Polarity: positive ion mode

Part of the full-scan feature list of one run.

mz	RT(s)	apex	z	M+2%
677.614	248	1.3e5	-	-
736.943	248	1.1e5	-	-
572.016	248	1.1e5	3	-
397.248	248	1.1e5	-	-
689.402	248	1.0e5	1	-
681.399	248	9.9e4	-	-
856.258	248	9.0e4	-	-
459.280	248	8.9e4	-	-
575.189	248	8.5e4	-	-
684.997	248	8.2e4	-	-
569.183	248	8.1e4	-	-
861.509	248	8.0e4	-	-
685.400	248	7.7e4	-	-
323.869	248	7.4e4	-	-
694.205	248	6.6e4	-	-
415.254	248	6.5e4	-	-
577.688	248	6.4e4	-	-
494.802	248	5.8e4	-	-
820.489	248	5.6e4	-	-
168.107	248	5.5e4	-	-
572.185	248	1.4e5	-	-
870.292	248	1.3e5	-	-
871.279	248	1.2e5	2	-
689.621	248	1.1e5	-	-
582.191	248	1.0e5	-	-
686.219	248	9.9e4	-	-
878.025	248	9.4e4	2	-
569.347	248	9.3e4	-	-
695.219	248	8.5e4	-	-
694.005	248	8.4e4	-	-
691.821	248	8.0e4	-	-
243.653	248	7.8e4	-	-
567.688	248	7.5e4	-	-
577.854	248	7.4e4	-	-
221.641	248	6.9e4	-	-
578.688	248	6.7e4	-	-
867.012	248	6.6e4	-	-
872.019	248	6.5e4	2	-
859.026	248	6.1e4	-	-
588.857	248	5.7e4	-	-
695.406	248	5.3e4	-	-
882.529	248	1.4e5	-	-
868.518	248	1.3e5	2	-
881.550	248	1.3e5	-	-
585.028	248	1.3e5	-	-
758.958	248	1.3e5	-	-
579.527	248	1.2e5	-	-
882.279	248	1.2e5	2	-
877.030	248	1.1e5	2	-
872.767	248	1.0e5	-	-
878.274	248	9.8e4	-	-
155.099	248	9.8e4	-	-
702.611	248	9.4e4	-	-
576.689	248	9.0e4	-	-
883.768	248	8.8e4	-	-
585.691	248	8.8e4	-	-
700.626	248	8.3e4	-	-
584.193	248	8.1e4	-	-
585.198	248	7.9e4	-	-
699.410	248	7.7e4	-	-
715.236	248	6.9e4	-	-
706.414	248	6.7e4	-	-
576.517	248	6.5e4	-	-
879.519	248	6.1e4	-	-
707.014	248	5.9e4	-	-
699.211	248	5.9e4	-	-
877.291	248	5.7e4	-	-
814.482	248	5.3e4	-	-
571.849	248	5.3e4	-	-
699.609	248	5.2e4	-	-
755.791	248	5.1e4	-	-
506.308	248	5.0e4	-	-
711.416	249	1.4e5	1	-
892.301	249	1.3e5	-	-
586.862	249	1.2e5	-	-
904.552	249	1.2e5	-	-
893.291	249	1.1e5	2	-
586.694	249	1.1e5	3	-
703.828	249	9.0e4	-	-
441.269	249	8.6e4	-	-
709.418	249	8.2e4	-	-
723.627	249	8.0e4	-	-
711.617	249	7.5e4	-	-
715.421	249	7.4e4	-	-
485.295	249	7.3e4	-	-
892.048	249	6.8e4	2	-
589.362	249	6.8e4	2	-
709.620	249	6.6e4	-	-
894.040	249	6.5e4	1	-
600.706	249	6.4e4	-	-
889.029	249	6.3e4	-	-
884.024	249	6.2e4	-	-
707.432	249	6.1e4	-	-
375.232	249	6.1e4	-	-
190.121	249	5.7e4	-	-
710.412	249	5.6e4	-	-
935.056	249	5.3e4	-	-
591.695	249	4.8e4	-	-
692.919	249	1.3e5	-	-
714.932	249	1.3e5	-	-
599.702	249	1.2e5	3	-
594.200	249	1.1e5	-	-
903.307	249	1.1e5	2	-
899.050	249	1.1e5	2	-
890.532	249	1.1e5	2	-
904.295	249	1.0e5	2	-
903.556	249	9.7e4	-	-
601.704	249	9.4e4	-	-
894.785	249	8.7e4	-	-
723.825	249	8.5e4	-	-
597.037	249	8.2e4	-	-
716.025	249	8.1e4	-	-
704.031	249	7.8e4	-	-
597.207	249	7.7e4	-	-
905.791	249	7.6e4	-	-
720.624	249	7.4e4	-	-
720.224	249	6.9e4	-	-
718.423	249	6.7e4	-	-
720.420	249	6.7e4	-	-
727.430	249	6.7e4	-	-
726.104	249	6.7e4	-	-
668.075	249	6.5e4	-	-
599.873	249	6.2e4	-	-
715.821	249	5.9e4	-	-
633.139	249	4.9e4	-	-
910.311	249	4.7e4	-	-
419.256	249	4.5e4	-	-
915.552	249	1.4e5	1	-
915.805	249	1.2e5	-	-
598.701	249	9.2e4	-	-
682.077	249	8.7e4	3	-
916.794	249	8.7e4	-	-
724.832	249	8.6e4	-	-
721.427	249	8.2e4	-	-
900.033	249	7.8e4	2	-
607.213	249	7.7e4	-	-
911.297	249	7.6e4	-	-
729.230	249	7.5e4	-	-
727.242	249	7.5e4	-	-
716.237	249	7.1e4	-	-
728.247	249	6.8e4	-	-
727.043	249	6.7e4	-	-
732.831	249	6.4e4	-	-
687.756	249	6.4e4	-	-
607.038	249	5.9e4	-	-
712.104	249	5.5e4	-	-
901.531	249	5.1e4	-	-
463.281	249	4.2e4	-	-
741.437	250	1.3e5	-	-
914.316	250	1.3e5	-	-
925.574	250	1.2e5	-	-
629.051	250	1.2e5	-	-
914.564	250	1.2e5	-	-
614.375	250	1.1e5	3	-
608.878	250	1.0e5	3	-
732.448	250	9.6e4	-	-
737.453	250	9.2e4	-	-
604.208	250	9.2e4	-	-
724.424	250	9.0e4	-	-
732.632	250	8.4e4	-	-
733.427	250	8.3e4	1	-
696.756	250	7.9e4	-	-
611.710	250	7.9e4	-	-
921.061	250	7.8e4	-	-
912.539	250	7.5e4	2	-
740.457	250	7.2e4	-	-
613.207	250	7.1e4	2	-
605.709	250	6.8e4	2	-
606.035	250	6.6e4	-	-
731.775	250	6.0e4	-	-
914.055	250	5.9e4	-	-
717.100	250	5.6e4	-	-
730.429	250	5.6e4	-	-
406.246	250	4.7e4	-	-
511.653	250	4.6e4	-	-
937.568	250	1.4e5	-	-
926.558	250	1.3e5	-	-
936.323	250	1.1e5	2	-
926.307	250	9.9e4	2	-
616.211	250	9.2e4	-	-
620.713	250	8.2e4	-	-
621.883	250	8.0e4	-	-
613.373	250	8.0e4	3	-
944.568	250	7.8e4	-	-
746.439	250	7.8e4	-	-
616.042	250	7.8e4	3	-
750.442	250	7.5e4	-	-
621.719	250	7.4e4	-	-
938.062	250	6.8e4	-	-
746.839	250	6.6e4	-	-
927.057	250	6.4e4	-	-
622.364	250	6.2e4	-	-
943.073	250	6.0e4	-	-
338.542	250	5.5e4	-	-
740.779	250	5.4e4	3	-
936.078	250	5.3e4	2	-
939.054	250	5.3e4	-	-
622.711	250	5.0e4	-	-
578.099	250	4.7e4	-	-
638.384	250	1.1e5	3	-
